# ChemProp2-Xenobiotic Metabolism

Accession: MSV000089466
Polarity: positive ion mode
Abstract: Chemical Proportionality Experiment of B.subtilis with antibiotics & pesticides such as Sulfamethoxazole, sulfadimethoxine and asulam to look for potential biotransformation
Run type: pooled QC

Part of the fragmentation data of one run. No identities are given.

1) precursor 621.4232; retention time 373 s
vs (over 50%):
74.097
s (20 to 50%):
183.162
m (5 to 20%):
147.186, 185.159

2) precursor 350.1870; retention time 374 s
vs (over 50%):
74.097, 132.055
m (5 to 20%):
96.079, 220.810

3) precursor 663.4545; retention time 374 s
vs (over 50%):
383.141, 439.203, 495.266
s (20 to 50%):
57.071, 327.078, 551.328
m (5 to 20%):
74.097, 217.954, 607.389
w (up to 5%):
55.028, 129.988, 251.047, 439.272

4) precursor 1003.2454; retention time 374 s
vs (over 50%):
1003.245
m (5 to 20%):
73.047, 91.058, 217.865, 285.011
w (up to 5%):
74.097, 286.011, 287.007, 299.061, 300.064, 301.062, 355.072, 356.069, 361.031

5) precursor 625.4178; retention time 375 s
vs (over 50%):
74.097
s (20 to 50%):
185.159
m (5 to 20%):
80.948, 90.977, 147.186, 183.162, 216.923, 226.952
w (up to 5%):
158.964, 255.257

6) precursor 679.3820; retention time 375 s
vs (over 50%):
74.097, 132.055
s (20 to 50%):
134.052, 183.162
m (5 to 20%):
96.079, 204.033, 205.145, 241.121, 303.338, 352.184, 619.565
w (up to 5%):
194.237

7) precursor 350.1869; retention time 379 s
vs (over 50%):
74.097, 132.055
m (5 to 20%):
96.079
w (up to 5%):
225.188, 300.168

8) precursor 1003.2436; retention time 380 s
vs (over 50%):
1003.245
m (5 to 20%):
73.047, 91.058, 285.011, 299.063
w (up to 5%):
225.043, 287.007, 300.066, 301.058, 303.316, 356.073, 359.030, 361.026, 471.111

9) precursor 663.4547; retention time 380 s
vs (over 50%):
439.203, 495.266
s (20 to 50%):
57.071, 327.078, 383.141, 551.330
m (5 to 20%):
74.097, 217.952, 607.393, 663.463
w (up to 5%):
55.028, 129.988, 251.046, 283.262

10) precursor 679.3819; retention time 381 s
vs (over 50%):
74.097, 132.055
m (5 to 20%):
96.079, 134.052, 183.163, 205.145, 241.121, 243.119, 350.187
w (up to 5%):
71.022, 142.829, 572.037

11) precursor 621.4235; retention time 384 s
vs (over 50%):
74.097, 183.163
m (5 to 20%):
147.186, 185.159
w (up to 5%):
57.070

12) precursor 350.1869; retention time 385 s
vs (over 50%):
74.097, 132.055
m (5 to 20%):
96.079, 217.922, 303.332

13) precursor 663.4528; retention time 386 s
vs (over 50%):
383.141, 439.204, 495.267
s (20 to 50%):
57.071, 327.078, 551.329
m (5 to 20%):
74.097, 129.988, 220.263, 607.387
w (up to 5%):
55.028, 90.977, 284.267, 495.183

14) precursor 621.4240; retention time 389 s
vs (over 50%):
74.097
s (20 to 50%):
183.163
m (5 to 20%):
147.186, 185.160
w (up to 5%):
57.070, 303.311, 303.348

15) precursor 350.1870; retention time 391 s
vs (over 50%):
74.097, 132.055
m (5 to 20%):
96.079, 219.171
w (up to 5%):
57.071, 194.216, 303.328

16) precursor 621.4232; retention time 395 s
vs (over 50%):
74.097
s (20 to 50%):
183.163
m (5 to 20%):
147.186, 185.159, 303.321
w (up to 5%):
57.071, 75.100, 303.355, 385.681

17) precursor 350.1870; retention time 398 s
vs (over 50%):
74.097, 132.055
s (20 to 50%):
96.079
w (up to 5%):
250.973

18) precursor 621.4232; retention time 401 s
vs (over 50%):
74.097, 183.162
m (5 to 20%):
147.185, 185.159, 303.322
w (up to 5%):
145.870, 342.359, 410.195, 412.372, 451.182

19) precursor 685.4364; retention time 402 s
vs (over 50%):
685.436
s (20 to 50%):
91.058
m (5 to 20%):
73.047, 74.097, 167.056, 218.107, 225.043, 239.095, 285.009, 359.028, 360.029
w (up to 5%):
218.133, 226.044, 300.064

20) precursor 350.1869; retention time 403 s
vs (over 50%):
74.097, 132.055
s (20 to 50%):
96.079
w (up to 5%):
200.076, 263.756

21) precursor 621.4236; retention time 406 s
vs (over 50%):
74.097
s (20 to 50%):
183.162
m (5 to 20%):
185.159, 303.314, 303.349
w (up to 5%):
53.919, 56.958, 121.939, 147.186, 350.310

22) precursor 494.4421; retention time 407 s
vs (over 50%):
74.097
m (5 to 20%):
57.071, 96.922, 303.318
w (up to 5%):
73.909, 79.928, 108.952

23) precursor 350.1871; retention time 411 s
vs (over 50%):
74.097, 132.055
m (5 to 20%):
96.079
w (up to 5%):
66.057, 145.177, 309.227

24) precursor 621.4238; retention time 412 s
vs (over 50%):
74.097
s (20 to 50%):
183.163
m (5 to 20%):
147.186, 185.158, 303.337
w (up to 5%):
57.070

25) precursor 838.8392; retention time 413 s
vs (over 50%):
158.964, 226.952
s (20 to 50%):
74.097, 90.977, 218.145, 362.925
m (5 to 20%):
168.832, 294.936, 303.339, 421.832

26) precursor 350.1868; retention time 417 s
vs (over 50%):
74.097, 132.055
m (5 to 20%):
96.079, 303.340
w (up to 5%):
97.010, 196.918, 317.681

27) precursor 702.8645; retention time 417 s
vs (over 50%):
90.977, 158.964, 226.952
s (20 to 50%):
74.097
w (up to 5%):
57.071, 89.060, 129.987, 223.892, 362.926

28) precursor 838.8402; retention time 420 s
vs (over 50%):
226.952
s (20 to 50%):
74.097, 90.977, 158.964, 362.927
w (up to 5%):
80.948, 129.988, 180.142, 292.860, 430.908

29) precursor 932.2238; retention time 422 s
vs (over 50%):
932.222
s (20 to 50%):
303.325
m (5 to 20%):
70.039, 73.048, 74.097, 90.977, 91.058, 225.042, 246.245, 320.933, 340.789, 342.225, 863.137

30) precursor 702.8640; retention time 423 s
vs (over 50%):
90.977, 158.964, 226.952
s (20 to 50%):
74.097
m (5 to 20%):
362.926
w (up to 5%):
57.071, 89.060, 129.988, 294.938

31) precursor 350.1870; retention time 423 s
vs (over 50%):
74.097, 132.055
m (5 to 20%):
96.079
w (up to 5%):
112.961, 135.842, 167.957, 172.050, 225.287

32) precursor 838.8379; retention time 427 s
vs (over 50%):
226.952
s (20 to 50%):
74.097, 90.977, 158.964, 362.927
m (5 to 20%):
430.915
w (up to 5%):
265.959, 294.937, 498.125

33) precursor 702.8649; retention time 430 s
vs (over 50%):
90.977, 158.964, 226.952
m (5 to 20%):
74.097
w (up to 5%):
57.071, 303.321, 362.925

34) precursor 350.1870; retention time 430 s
vs (over 50%):
74.097, 132.055
m (5 to 20%):
96.079, 303.318, 303.352
w (up to 5%):
117.131

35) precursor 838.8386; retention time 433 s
vs (over 50%):
90.977, 226.952
s (20 to 50%):
74.097, 158.964, 362.926
m (5 to 20%):
294.938, 430.915
w (up to 5%):
378.656

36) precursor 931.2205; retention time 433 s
vs (over 50%):
931.223
s (20 to 50%):
91.058, 218.057
m (5 to 20%):
73.047, 74.097, 90.977, 167.055, 218.031, 225.042, 226.043, 226.952, 299.061, 300.062, 303.328

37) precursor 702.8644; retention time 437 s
vs (over 50%):
90.977, 158.964, 226.952
m (5 to 20%):
74.097, 219.089, 362.927
w (up to 5%):
89.060, 294.940

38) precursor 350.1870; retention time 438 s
vs (over 50%):
74.097, 132.055
m (5 to 20%):
74.951, 96.079, 207.829, 303.333

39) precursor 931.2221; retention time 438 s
vs (over 50%):
931.225
m (5 to 20%):
73.047, 74.097, 90.977, 91.058, 167.056, 225.043, 243.068, 299.062, 300.063, 301.061, 303.343, 484.025, 720.055

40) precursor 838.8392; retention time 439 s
vs (over 50%):
158.964, 226.952
s (20 to 50%):
74.097, 90.977, 362.927
m (5 to 20%):
218.042, 294.938, 430.912
w (up to 5%):
303.334

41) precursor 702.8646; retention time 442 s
vs (over 50%):
90.977, 158.964, 226.952
m (5 to 20%):
74.097, 362.926
w (up to 5%):
303.312

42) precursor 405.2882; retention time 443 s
vs (over 50%):
74.097
s (20 to 50%):
303.328
m (5 to 20%):
80.948, 82.946, 136.053, 185.160, 343.820

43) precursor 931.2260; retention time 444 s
vs (over 50%):
931.227
s (20 to 50%):
91.058
m (5 to 20%):
73.047, 74.097, 90.977, 178.008, 225.042, 239.095, 299.061, 300.060, 301.059, 340.309, 820.388

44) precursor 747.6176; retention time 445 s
vs (over 50%):
747.609
m (5 to 20%):
74.097
w (up to 5%):
57.071, 59.003, 83.066, 303.343, 312.156, 396.143, 662.605

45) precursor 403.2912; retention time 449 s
vs (over 50%):
74.097
m (5 to 20%):
80.948, 82.945, 183.163
w (up to 5%):
90.977, 185.159, 303.310, 303.344

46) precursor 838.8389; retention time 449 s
vs (over 50%):
226.952
s (20 to 50%):
90.977, 158.964
m (5 to 20%):
74.097, 294.938, 362.927, 430.913
w (up to 5%):
770.586

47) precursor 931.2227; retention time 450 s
vs (over 50%):
931.223
m (5 to 20%):
73.047, 74.097, 90.977, 91.057, 225.042, 226.041, 234.853, 299.061, 300.061, 303.341, 330.140, 409.158, 475.526

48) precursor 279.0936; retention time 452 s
vs (over 50%):
279.094
s (20 to 50%):
219.057
m (5 to 20%):
201.047, 220.142
w (up to 5%):
52.925, 91.055, 195.931, 234.137

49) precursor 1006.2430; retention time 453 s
vs (over 50%):
1006.241
s (20 to 50%):
226.951
m (5 to 20%):
90.977, 158.964, 216.923, 218.921, 225.171
w (up to 5%):
80.948, 166.901, 245.768, 309.979, 576.630, 763.293

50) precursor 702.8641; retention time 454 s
vs (over 50%):
90.977, 158.964, 226.952
m (5 to 20%):
362.926

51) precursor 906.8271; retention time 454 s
vs (over 50%):
158.964, 226.951
s (20 to 50%):
90.977
m (5 to 20%):
362.926, 430.914
w (up to 5%):
294.939

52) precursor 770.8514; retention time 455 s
vs (over 50%):
90.977, 158.964, 226.951
m (5 to 20%):
362.926
w (up to 5%):
294.939

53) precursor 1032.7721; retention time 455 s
vs (over 50%):
216.923, 226.952
s (20 to 50%):
90.977, 158.964, 352.898, 420.885
m (5 to 20%):
80.949, 303.328, 362.926, 430.915, 488.873
w (up to 5%):
284.910, 294.938

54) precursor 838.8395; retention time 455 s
vs (over 50%):
226.952
s (20 to 50%):
90.977, 158.964
m (5 to 20%):
362.926, 430.915
w (up to 5%):
294.939

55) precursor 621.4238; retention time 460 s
vs (over 50%):
74.097, 183.163
m (5 to 20%):
147.186, 185.160
w (up to 5%):
303.337

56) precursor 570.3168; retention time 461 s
vs (over 50%):
74.097, 132.055
s (20 to 50%):
134.052
m (5 to 20%):
80.949, 183.163, 205.146, 302.876, 390.206

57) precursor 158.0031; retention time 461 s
vs (over 50%):
125.003
s (20 to 50%):
97.008, 106.992
m (5 to 20%):
78.998, 148.019
w (up to 5%):
134.972

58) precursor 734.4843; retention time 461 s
vs (over 50%):
74.097, 183.162, 185.160
m (5 to 20%):
147.186, 303.341
w (up to 5%):
57.071, 86.876

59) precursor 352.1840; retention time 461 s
vs (over 50%):
74.097
s (20 to 50%):
132.055, 134.052
m (5 to 20%):
80.948, 96.079, 222.768
w (up to 5%):
262.277

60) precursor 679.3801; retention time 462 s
vs (over 50%):
74.097, 132.055
m (5 to 20%):
96.079, 134.052, 183.162, 205.145, 241.120, 243.118, 352.183
w (up to 5%):
147.186, 178.113, 185.159, 350.185

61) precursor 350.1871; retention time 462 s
vs (over 50%):
74.097, 132.055
m (5 to 20%):
96.079
w (up to 5%):
77.875, 86.883, 175.136

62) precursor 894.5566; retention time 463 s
vs (over 50%):
74.097, 183.162
s (20 to 50%):
185.159
m (5 to 20%):
147.186, 303.335, 401.294, 403.293
w (up to 5%):
184.166, 262.215, 292.226, 294.223, 307.034, 344.026, 601.300

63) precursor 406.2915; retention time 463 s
vs (over 50%):
74.097
s (20 to 50%):
75.100
m (5 to 20%):
117.911, 183.163, 303.329
w (up to 5%):
59.033, 68.068, 186.163, 366.444

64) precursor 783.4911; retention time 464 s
vs (over 50%):
74.097, 183.162
m (5 to 20%):
147.186, 185.160, 303.345, 401.291, 403.291, 558.975

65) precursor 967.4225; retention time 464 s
vs (over 50%):
74.097
s (20 to 50%):
183.162, 420.097
m (5 to 20%):
147.184, 185.159, 220.230, 220.255, 278.233, 311.031, 341.964, 418.105, 422.094, 573.924, 868.631

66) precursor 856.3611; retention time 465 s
vs (over 50%):
74.097
s (20 to 50%):
183.163
m (5 to 20%):
67.041, 147.186, 163.189, 185.159, 309.035, 381.661, 418.099, 530.238

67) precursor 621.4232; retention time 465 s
vs (over 50%):
74.097, 183.162
m (5 to 20%):
147.186, 185.159

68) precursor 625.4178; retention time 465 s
vs (over 50%):
74.097
s (20 to 50%):
183.163, 185.160
m (5 to 20%):
147.186

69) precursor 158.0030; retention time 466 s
vs (over 50%):
125.003
s (20 to 50%):
97.008, 106.992
m (5 to 20%):
78.998, 148.019

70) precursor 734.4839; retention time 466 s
vs (over 50%):
74.097, 183.162
s (20 to 50%):
185.159
m (5 to 20%):
147.186
w (up to 5%):
184.166, 294.225

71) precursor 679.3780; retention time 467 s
vs (over 50%):
74.097, 132.055
s (20 to 50%):
183.162
m (5 to 20%):
96.079, 134.052, 185.159, 205.144, 241.121, 243.118, 350.184, 352.182
w (up to 5%):
147.186

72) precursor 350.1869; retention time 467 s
vs (over 50%):
74.097, 132.055
s (20 to 50%):
96.079
m (5 to 20%):
66.093, 79.103, 117.974, 206.025

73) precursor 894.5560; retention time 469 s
vs (over 50%):
74.097, 183.162
s (20 to 50%):
185.159, 403.292
m (5 to 20%):
147.186, 292.228, 401.294
w (up to 5%):
184.165, 294.224, 405.291

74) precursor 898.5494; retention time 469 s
vs (over 50%):
74.097, 183.162, 185.159
s (20 to 50%):
405.288
m (5 to 20%):
75.100, 147.185, 221.922, 294.225, 403.289, 620.916
w (up to 5%):
128.012, 186.783, 627.351

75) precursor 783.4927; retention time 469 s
vs (over 50%):
74.097, 183.162
m (5 to 20%):
147.185, 185.160, 292.227, 401.294, 403.291
w (up to 5%):
303.309

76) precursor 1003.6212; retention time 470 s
vs (over 50%):
74.097, 183.162
s (20 to 50%):
185.160, 401.295, 403.290
m (5 to 20%):
147.186, 222.098, 292.228
w (up to 5%):
294.226

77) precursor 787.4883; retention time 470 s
vs (over 50%):
74.097, 183.162
s (20 to 50%):
185.160
m (5 to 20%):
147.186, 403.290
w (up to 5%):
70.901, 79.873, 207.182, 234.889, 405.288

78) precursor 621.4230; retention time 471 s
vs (over 50%):
74.097, 183.162
m (5 to 20%):
147.186, 185.159

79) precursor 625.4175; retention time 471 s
vs (over 50%):
74.097
s (20 to 50%):
183.163, 185.160
m (5 to 20%):
147.186
w (up to 5%):
75.100

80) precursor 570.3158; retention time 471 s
vs (over 50%):
74.097, 132.055
s (20 to 50%):
134.052
m (5 to 20%):
96.079, 183.163, 205.145, 220.161, 241.121
w (up to 5%):
222.852, 243.119, 362.383, 399.955

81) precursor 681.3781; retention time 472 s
vs (over 50%):
74.097, 132.055, 134.052
m (5 to 20%):
96.079, 183.162, 185.159, 205.144, 207.142, 241.121, 243.119, 303.345, 352.184
w (up to 5%):
50.044, 280.735

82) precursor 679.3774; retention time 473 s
vs (over 50%):
74.097, 132.055
s (20 to 50%):
134.052, 183.163
m (5 to 20%):
96.079, 147.186, 185.159, 205.144, 241.122, 243.118, 350.186, 352.184
w (up to 5%):
184.166, 303.334

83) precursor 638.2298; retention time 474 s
vs (over 50%):
74.097
s (20 to 50%):
217.766
m (5 to 20%):
80.115, 147.186, 183.163, 217.791, 303.336, 311.030, 584.847, 594.549, 604.622

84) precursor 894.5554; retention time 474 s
vs (over 50%):
74.097, 183.162
s (20 to 50%):
185.159, 403.291
m (5 to 20%):
147.186, 292.228, 401.294
w (up to 5%):
184.165, 294.225, 405.288

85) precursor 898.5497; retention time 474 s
vs (over 50%):
74.097, 183.162, 185.159
s (20 to 50%):
403.291, 405.290
m (5 to 20%):
147.185, 294.226
w (up to 5%):
98.893, 184.164, 249.080, 289.951, 292.230, 298.818, 449.347

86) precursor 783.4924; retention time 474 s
vs (over 50%):
74.097, 183.162
m (5 to 20%):
147.186, 185.159, 219.042, 292.226, 401.292, 403.290
w (up to 5%):
294.225

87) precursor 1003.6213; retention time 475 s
vs (over 50%):
74.097, 183.162
s (20 to 50%):
185.159, 401.293, 403.291
m (5 to 20%):
147.186, 292.227
w (up to 5%):
222.102, 294.225, 405.284

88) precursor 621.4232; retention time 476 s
vs (over 50%):
74.097, 183.162
m (5 to 20%):
147.186, 185.159

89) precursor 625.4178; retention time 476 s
vs (over 50%):
74.097
s (20 to 50%):
183.162, 185.159
m (5 to 20%):
147.186

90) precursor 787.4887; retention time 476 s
vs (over 50%):
74.097, 183.162
s (20 to 50%):
185.159
m (5 to 20%):
147.185, 403.291, 405.289, 716.332
w (up to 5%):
61.073, 74.891, 132.055, 215.834, 268.166, 508.847

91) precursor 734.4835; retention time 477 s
vs (over 50%):
74.097
s (20 to 50%):
183.162, 185.159
m (5 to 20%):
147.186
w (up to 5%):
184.166, 294.226
